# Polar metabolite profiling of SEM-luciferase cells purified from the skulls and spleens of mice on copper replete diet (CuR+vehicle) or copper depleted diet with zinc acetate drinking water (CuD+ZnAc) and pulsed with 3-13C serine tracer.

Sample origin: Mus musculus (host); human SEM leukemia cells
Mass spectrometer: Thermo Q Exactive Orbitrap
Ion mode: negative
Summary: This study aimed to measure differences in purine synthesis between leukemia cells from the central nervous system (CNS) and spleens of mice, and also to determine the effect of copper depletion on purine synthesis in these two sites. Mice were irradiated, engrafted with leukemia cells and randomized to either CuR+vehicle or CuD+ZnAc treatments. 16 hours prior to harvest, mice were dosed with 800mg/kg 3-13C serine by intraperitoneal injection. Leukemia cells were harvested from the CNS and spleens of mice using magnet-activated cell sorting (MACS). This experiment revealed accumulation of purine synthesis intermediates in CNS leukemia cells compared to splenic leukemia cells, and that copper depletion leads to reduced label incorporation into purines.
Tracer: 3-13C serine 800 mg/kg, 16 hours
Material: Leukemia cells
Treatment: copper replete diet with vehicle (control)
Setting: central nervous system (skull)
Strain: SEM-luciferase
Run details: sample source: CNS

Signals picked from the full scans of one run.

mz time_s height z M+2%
491.130 532 3.2e6 - -
315.097 532 2.2e6 - -
130.051 532 2.0e6 - -
114.020 532 1.8e6 - -
718.116 532 1.8e6 - -
350.074 532 1.3e6 - -
301.066 532 9.1e5 - -
197.003 532 8.7e5 - -
869.193 532 7.9e5 - -
169.015 532 7.7e5 - -
137.041 533 3.6e6 - -
862.160 533 3.3e6 1 20
401.017 533 3.2e6 - -
308.063 533 2.2e6 - -
330.045 533 2.1e6 - -
476.083 533 2.0e6 - -
297.154 533 1.3e6 - -
278.999 533 1.1e6 - -
157.062 533 6.7e5 - -
340.062 533 6.3e5 - -
357.156 534 2.5e6 - -
154.003 534 2.0e6 - -
200.986 534 1.1e6 - -
128.038 534 8.7e5 - -
289.030 534 8.1e5 - -
253.003 534 6.3e5 - -
628.074 536 4.2e6 - -
835.139 536 1.9e6 - -
342.558 536 1.8e6 - -
197.978 536 1.7e6 - -
183.971 536 8.5e5 - -
306.050 536 8.2e5 - -
254.079 536 6.9e5 - -
349.186 536 6.9e5 - -
364.993 536 5.8e5 - -
197.057 537 3.5e6 1 -
286.051 537 2.1e6 - -
118.051 537 1.8e6 - -
688.125 537 1.8e6 - -
105.997 537 1.2e6 - -
154.994 537 1.1e6 - -
335.063 537 8.0e5 - -
189.005 537 6.7e5 - -
811.140 537 6.6e5 - -
804.116 537 6.5e5 - -
708.108 537 6.4e5 - -
145.051 537 5.8e5 - -
112.988 538 4.6e6 - -
197.979 538 2.2e6 - -
252.022 538 2.1e6 2 -
179.047 538 1.4e6 - -
160.008 538 1.2e6 - -
116.072 538 1.1e6 - -
459.066 538 1.1e6 - -
121.041 538 1.0e6 - -
169.062 538 7.3e5 - -
355.089 538 7.2e5 - -
76.238 538 6.3e5 - -
97.041 538 6.0e5 - -
226.084 539 3.3e6 - -
260.072 539 2.2e6 - -
227.962 539 1.6e6 - -
203.050 539 1.1e6 - -
214.084 539 9.2e5 - -
836.143 539 9.1e5 - -
428.952 539 4.7e5 - -
153.991 540 2.9e6 - -
304.047 540 2.5e6 - -
78.959 540 2.4e6 - -
508.057 540 1.2e6 - -
175.044 540 9.0e5 - -
228.052 540 7.4e5 - -
178.993 540 6.6e5 - -
135.057 540 4.9e5 - -
858.142 541 1.8e6 - -
453.090 541 1.2e6 - -
142.051 541 1.1e6 - -
153.067 541 9.7e5 - -
205.036 541 9.7e5 - -
312.173 541 8.7e5 - -
125.766 541 7.6e5 - -
76.017 541 6.0e5 - -
503.087 542 2.8e6 - -
153.992 542 2.8e6 - -
197.980 542 2.5e6 - -
197.996 542 1.7e6 - -
205.529 542 1.3e6 - -
171.013 542 1.2e6 - -
346.103 542 1.1e6 - -
270.074 542 9.4e5 - -
108.004 542 8.7e5 - -
861.061 542 8.4e5 - -
152.996 542 5.5e5 - -
860.066 542 5.3e5 - -
558.067 542 5.2e5 - -
143.047 542 4.8e5 - -
131.047 542 3.0e5 - -
114.056 544 1.9e6 - -
697.056 544 1.5e6 - -
198.986 544 1.4e6 - -
461.076 544 1.0e6 - -
242.177 544 8.3e5 - -
472.065 544 6.3e5 - -
536.064 544 5.6e5 - -
116.036 544 5.4e5 - -
197.912 544 5.3e5 - -
321.002 544 4.6e5 - -
259.047 544 4.2e5 - -
115.040 544 3.6e5 - -
177.993 545 3.9e6 2 -
354.074 545 3.0e6 - -
857.065 545 1.1e6 1 79
526.087 545 8.4e5 - -
140.036 545 7.5e5 - -
177.041 545 7.1e5 - -
128.007 545 5.3e5 - -
290.100 545 4.7e5 - -
78.959 546 3.0e6 - -
229.013 546 1.9e6 - -
530.106 546 1.7e6 - -
334.127 546 1.7e6 - -
249.062 546 1.4e6 - -
376.043 546 1.4e6 1 -
88.004 546 1.3e6 - -
258.986 546 1.3e6 - -
369.022 546 1.2e6 - -
127.999 546 1.0e6 - -
525.012 546 9.1e5 - -
318.061 546 8.7e5 - -
392.053 546 7.9e5 - -
385.017 546 6.9e5 - -
185.987 546 6.8e5 - -
527.009 546 5.9e5 - -
260.024 546 5.6e5 - -
157.062 546 5.3e5 - -
365.004 546 5.1e5 - -
326.112 546 3.7e5 - -
89.025 547 3.9e6 - -
80.965 547 2.1e6 - -
446.035 547 1.9e6 - -
192.989 547 1.3e6 - -
177.495 547 1.2e6 - -
296.022 547 1.1e6 - -
566.981 547 1.1e6 - -
364.038 547 1.0e6 - -
336.329 547 9.3e5 - -
546.101 547 8.0e5 - -
340.043 547 6.8e5 - -
308.982 547 6.1e5 - -
245.031 547 5.5e5 - -
135.045 547 5.2e5 - -
423.080 547 4.4e5 - -
84.009 547 4.3e5 - -
231.956 547 3.5e5 - -
135.945 548 1.1e6 - -
350.976 548 7.7e5 - -
83.025 548 5.7e5 - -
236.998 548 5.5e5 - -
216.016 548 4.6e5 - -
389.035 548 4.3e5 - -
225.041 548 4.2e5 - -
305.052 549 1.5e6 - -
248.078 549 1.1e6 - -
295.886 549 8.3e5 - -
297.884 549 7.6e5 - -
634.156 549 6.6e5 - -
256.237 549 6.2e5 - -
162.041 549 6.2e5 - -
495.081 549 6.2e5 - -
173.046 549 3.9e5 - -
319.032 549 3.6e5 - -
393.050 551 2.4e6 1 -
663.136 551 1.6e6 1 -
659.117 551 1.5e6 - -
374.087 551 1.0e6 - -
827.095 551 6.1e5 - -
123.902 551 5.5e5 - -
189.041 551 5.4e5 - -
236.078 551 4.7e5 - -
149.046 551 4.7e5 - -
128.031 551 4.2e5 - -
381.046 552 3.0e6 - -
495.044 552 1.9e6 - -
259.023 552 1.0e6 - -
547.122 552 7.5e5 - -
509.070 552 7.4e5 - -
144.031 552 6.5e5 - -
156.031 552 6.4e5 - -
193.008 552 5.6e5 - -
232.947 552 5.3e5 - -
511.076 552 5.2e5 - -
166.015 552 5.0e5 - -
506.095 552 3.4e5 - -
170.010 552 3.2e5 - -
499.062 553 2.6e6 - -
164.057 553 1.2e6 - -
348.002 553 1.2e6 - -
205.160 553 9.4e5 - -
513.089 553 9.2e5 - -
191.011 553 6.3e5 - -
